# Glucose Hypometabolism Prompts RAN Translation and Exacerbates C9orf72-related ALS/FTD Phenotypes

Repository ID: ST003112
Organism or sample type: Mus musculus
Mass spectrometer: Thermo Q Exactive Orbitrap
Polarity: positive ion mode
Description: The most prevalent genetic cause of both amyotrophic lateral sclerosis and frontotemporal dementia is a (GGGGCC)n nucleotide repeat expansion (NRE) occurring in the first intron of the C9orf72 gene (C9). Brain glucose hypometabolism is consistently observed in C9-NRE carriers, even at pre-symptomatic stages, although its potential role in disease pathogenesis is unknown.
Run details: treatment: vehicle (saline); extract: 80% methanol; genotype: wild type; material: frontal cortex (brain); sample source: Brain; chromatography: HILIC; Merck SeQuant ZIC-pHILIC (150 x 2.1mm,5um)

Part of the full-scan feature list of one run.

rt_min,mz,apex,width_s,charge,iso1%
11.59,126.127,1.3e5,379,-,-
11.59,449.108,1.2e5,12,-,-
11.59,263.086,1.2e5,10,-,-
11.59,337.122,9.2e4,7,-,-
11.59,331.088,8.8e4,7,-,-
11.59,141.065,6.8e4,378,-,-
11.59,328.123,6.1e4,19,-,-
11.59,204.122,5.5e4,42,-,-
11.59,133.075,5.4e4,31,-,-
11.59,125.107,5.2e4,71,-,-
11.59,213.122,4.4e4,375,-,-
11.59,109.076,4.2e4,22,-,-
11.59,235.912,3.0e4,19,-,-
11.61,353.112,4.3e5,10,1,15
11.61,559.156,3.4e5,14,1,22
11.61,228.026,2.3e5,8,-,-
11.61,565.081,2.1e5,8,-,-
11.61,562.093,1.5e5,11,-,-
11.61,250.050,1.5e5,18,-,-
11.61,183.052,1.5e5,11,-,-
11.61,143.023,1.4e5,12,-,-
11.61,343.011,1.3e5,12,-,-
11.61,325.091,1.1e5,10,-,-
11.61,119.089,1.0e5,374,-,-
11.61,147.072,9.0e4,12,-,-
11.61,167.081,8.2e4,368,-,-
11.61,205.118,7.9e4,10,-,-
11.61,706.099,6.8e4,7,-,-
11.61,137.065,6.1e4,201,-,-
11.61,261.193,5.9e4,19,-,-
11.61,315.157,5.8e4,16,-,-
11.61,248.169,5.8e4,205,-,-
11.61,179.981,5.8e4,11,-,-
11.61,839.125,5.5e4,5,-,-
11.61,318.128,5.4e4,26,-,-
11.61,285.068,5.2e4,10,-,-
11.61,89.071,5.2e4,22,-,-
11.61,165.113,4.9e4,24,-,-
11.61,186.033,4.7e4,25,-,-
11.61,217.106,4.3e4,22,-,-
11.61,195.087,4.2e4,10,-,-
11.61,130.061,4.2e4,48,-,-
11.61,259.128,4.1e4,7,-,-
11.61,82.048,4.0e4,184,-,-
11.61,161.070,3.9e4,25,-,-
11.61,249.143,3.8e4,7,-,-
11.61,140.081,3.4e4,24,-,-
11.61,610.181,3.2e4,21,-,-
11.61,153.076,2.8e4,12,-,-
11.63,305.026,2.4e5,12,-,-
11.63,290.144,1.5e5,10,-,-
11.63,335.133,1.1e5,25,-,-
11.63,446.045,6.9e4,10,-,-
11.63,466.019,6.7e4,10,-,-
11.63,128.081,5.2e4,37,-,-
11.63,402.103,3.6e4,7,-,-
11.65,443.081,7.4e4,16,-,-
11.65,450.126,6.0e4,16,-,-
11.65,263.106,5.5e4,36,-,-
11.65,270.147,5.1e4,15,-,-
11.65,520.180,4.9e4,19,-,-
11.65,120.055,4.3e4,375,-,-
11.65,97.039,3.8e4,13,-,-
11.67,268.102,3.8e5,31,-,-
11.67,302.062,3.3e5,16,-,-
11.67,260.052,2.1e5,11,-,-
11.67,278.079,9.2e4,13,-,-
11.67,174.075,6.0e4,40,-,-
11.67,654.081,5.9e4,6,-,-
11.67,327.007,5.3e4,22,-,-
11.67,170.080,4.1e4,361,-,-
11.67,284.090,3.3e4,6,-,-
11.67,138.066,3.0e4,13,-,-
11.67,126.102,3.0e4,9,-,-
11.69,252.072,2.7e5,11,-,-
11.69,372.044,2.1e5,11,-,-
11.69,535.045,5.4e4,9,-,-
11.69,112.075,4.9e4,362,-,-
11.69,98.060,2.4e4,6,-,-
11.71,314.038,1.5e5,12,-,-
11.71,513.062,1.5e5,9,-,-
11.71,274.067,1.4e5,11,-,-
11.71,195.005,7.7e4,7,-,-
11.71,115.063,3.4e4,92,-,-
11.71,185.989,3.3e4,9,-,-
11.71,333.139,3.2e4,5,-,-
11.71,392.286,3.1e4,10,-,-
11.71,147.082,2.9e4,11,-,-
11.73,176.066,4.2e5,7,-,-
11.73,116.010,2.1e5,12,-,-
11.73,284.052,1.7e5,15,-,-
11.73,98.984,1.5e5,12,-,-
11.73,394.026,1.3e5,12,-,-
11.73,190.047,1.1e5,11,-,-
11.73,214.047,6.9e4,11,-,-
11.73,336.020,5.5e4,6,-,-
11.73,364.062,5.4e4,11,-,-
11.73,227.060,4.9e4,17,-,-
11.73,303.065,3.7e4,6,-,-
11.73,181.096,3.3e4,13,-,-
11.73,455.057,3.2e4,7,-,-
11.75,231.025,3.7e5,12,-,-
11.75,140.010,3.2e5,12,-,-
11.75,202.070,3.1e5,9,-,-
11.75,115.039,6.0e4,12,-,-
11.75,157.097,5.0e4,366,-,-
11.75,150.075,4.6e4,10,-,-
11.75,133.049,4.1e4,12,-,-
11.75,156.065,3.7e4,21,-,-
11.75,306.057,3.5e4,7,-,-
11.77,238.091,2.1e5,48,-,-
11.77,248.052,2.0e5,13,-,-
11.77,261.118,1.4e5,14,-,-
11.77,685.255,3.9e4,12,-,-
11.77,319.089,3.5e4,10,-,-
11.80,253.007,2.3e5,13,-,-
11.80,262.068,4.4e4,10,-,-
11.80,256.164,3.4e4,35,-,-
11.80,386.059,3.2e4,6,-,-
11.80,111.044,3.1e4,19,-,-
11.80,191.163,2.9e4,16,-,-
11.82,242.076,4.1e5,10,1,11
11.82,195.002,1.6e5,8,-,-
11.82,209.020,1.4e5,11,-,-
11.82,191.010,1.0e5,12,-,-
11.82,568.135,6.8e4,17,-,-
11.82,346.125,6.3e4,14,-,-
11.82,250.997,6.1e4,10,-,-
11.82,164.143,5.0e4,364,-,-
11.82,162.123,3.9e4,32,-,-
11.82,216.160,3.1e4,10,-,-
11.82,318.084,2.8e4,11,-,-
11.83,230.041,2.1e5,14,-,-
11.83,172.115,2.1e5,29,-,-
11.83,206.065,1.7e5,11,-,-
11.83,74.023,1.3e5,14,-,-
11.83,255.063,1.3e5,10,-,-
11.83,701.095,1.2e5,12,-,-
11.83,102.091,1.2e5,99,-,-
11.83,323.108,7.3e4,12,-,-
11.83,135.041,6.5e4,14,-,-
11.83,142.086,5.5e4,350,-,-
11.83,230.101,4.3e4,13,-,-
11.83,272.979,3.9e4,5,-,-
11.83,269.073,3.8e4,10,-,-
11.83,120.966,3.6e4,19,-,-
11.83,193.133,3.3e4,52,-,-
11.83,259.091,3.2e4,13,-,-
11.85,106.049,2.9e5,19,-,-
11.85,317.073,2.7e5,10,-,-
11.85,198.024,1.5e5,14,-,-
11.85,122.027,1.3e5,19,-,-
11.85,304.078,8.2e4,14,-,-
11.85,339.055,5.9e4,8,-,-
11.85,267.023,5.6e4,13,-,-
11.85,212.031,4.8e4,14,-,-
11.85,148.069,4.7e4,13,-,-
11.85,198.015,4.0e4,7,-,-
11.85,330.984,4.0e4,11,-,-
11.85,245.041,3.9e4,6,-,-
11.85,375.059,3.3e4,11,-,-
11.87,175.071,3.6e5,13,1,12
11.87,157.060,2.8e5,16,-,-
11.87,262.138,1.9e5,11,-,-
11.87,217.081,1.8e5,14,-,-
11.87,276.154,1.7e5,12,-,-
11.87,292.112,1.5e5,17,-,-
11.87,250.091,1.4e5,12,-,-
11.87,193.081,1.3e5,12,-,-
11.87,297.980,1.1e5,8,-,-
11.87,684.253,1.0e5,28,-,-
11.87,133.060,9.6e4,17,-,-
11.87,564.096,7.5e4,11,-,-
11.87,339.068,5.4e4,7,-,-
11.87,153.102,4.4e4,352,-,-
11.87,153.076,3.7e4,179,-,-
11.87,131.033,3.5e4,13,-,-
11.87,199.070,3.1e4,6,-,-
11.89,276.013,2.9e5,10,-,-
11.89,187.071,2.2e5,11,-,-
11.89,285.120,1.6e5,25,-,-
11.89,254.031,1.4e5,7,-,-
11.89,582.059,1.4e5,12,-,-
11.89,182.063,1.3e5,13,-,-
11.89,177.052,1.2e5,13,-,-
11.89,389.048,7.2e4,11,-,-
11.89,79.989,7.1e4,17,-,-
11.89,156.026,6.8e4,10,-,-
11.89,466.060,6.6e4,11,-,-
11.89,257.088,6.0e4,18,-,-
11.89,209.058,5.9e4,11,-,-
11.89,176.961,5.5e4,16,-,-
11.89,346.159,4.6e4,19,-,-
11.89,182.080,4.5e4,41,-,-
11.89,279.117,4.3e4,25,-,-
11.89,550.107,4.3e4,5,-,-
11.89,251.068,3.7e4,33,-,-
11.89,331.075,3.3e4,14,-,-
11.89,177.032,3.3e4,23,-,-
11.89,240.060,2.4e4,11,-,-
